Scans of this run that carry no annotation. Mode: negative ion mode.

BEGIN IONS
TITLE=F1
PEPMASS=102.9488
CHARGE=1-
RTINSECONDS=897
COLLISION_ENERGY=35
41.0029 34
44.9978 63
57.0341 83
59.0134 100
72.9617 27
76.9531 25
95.8756 25
END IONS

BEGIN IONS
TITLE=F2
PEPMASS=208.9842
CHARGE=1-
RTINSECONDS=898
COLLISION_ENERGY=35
44.9979 34
72.0735 27
92.9952 100
142.9923 51
207.0078 34
END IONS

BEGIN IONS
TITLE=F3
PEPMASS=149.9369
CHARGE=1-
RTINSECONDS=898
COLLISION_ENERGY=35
41.9981 100
44.9978 84
46.9362 44
52.0605 52
80.8724 48
82.0361 54
122.9105 48
135.0303 51
138.8359 48
142.0144 44
END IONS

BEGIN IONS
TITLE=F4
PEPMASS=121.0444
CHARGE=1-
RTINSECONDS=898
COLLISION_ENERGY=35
75.0083 42
77.0541 100
92.0263 34
END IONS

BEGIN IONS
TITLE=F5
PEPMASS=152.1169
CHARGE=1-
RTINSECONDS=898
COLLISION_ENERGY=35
50.9705 85
63.9048 80
69.0077 89
79.9025 78
115.9760 73
117.9302 79
152.1165 100
END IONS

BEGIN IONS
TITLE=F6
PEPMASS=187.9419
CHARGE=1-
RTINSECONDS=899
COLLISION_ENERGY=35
44.9978 100
67.9842 67
91.9547 57
106.8847 64
159.9997 69
END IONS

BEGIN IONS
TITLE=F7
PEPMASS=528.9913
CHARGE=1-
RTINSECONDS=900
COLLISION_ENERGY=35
142.0475 97
148.0617 92
278.1704 100
332.6963 97
END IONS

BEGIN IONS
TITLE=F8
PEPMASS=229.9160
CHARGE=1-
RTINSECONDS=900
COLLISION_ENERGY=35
49.1166 14
50.7287 16
54.5280 13
83.9305 22
104.7589 14
124.5348 15
178.2978 100
END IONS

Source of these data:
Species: Homo sapiens
Acquired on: Thermo Orbitrap Fusion Lumos Tribrid
Study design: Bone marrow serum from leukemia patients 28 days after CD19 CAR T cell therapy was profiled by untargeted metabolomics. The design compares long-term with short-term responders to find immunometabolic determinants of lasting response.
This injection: clinical group: leukemia, short-term responder to CD19 CAR T therapy; treatment: CD19 CAR T cell therapy; time: day 28 after CAR T infusion; material: bone marrow serum; method: reversed-phase negative
Data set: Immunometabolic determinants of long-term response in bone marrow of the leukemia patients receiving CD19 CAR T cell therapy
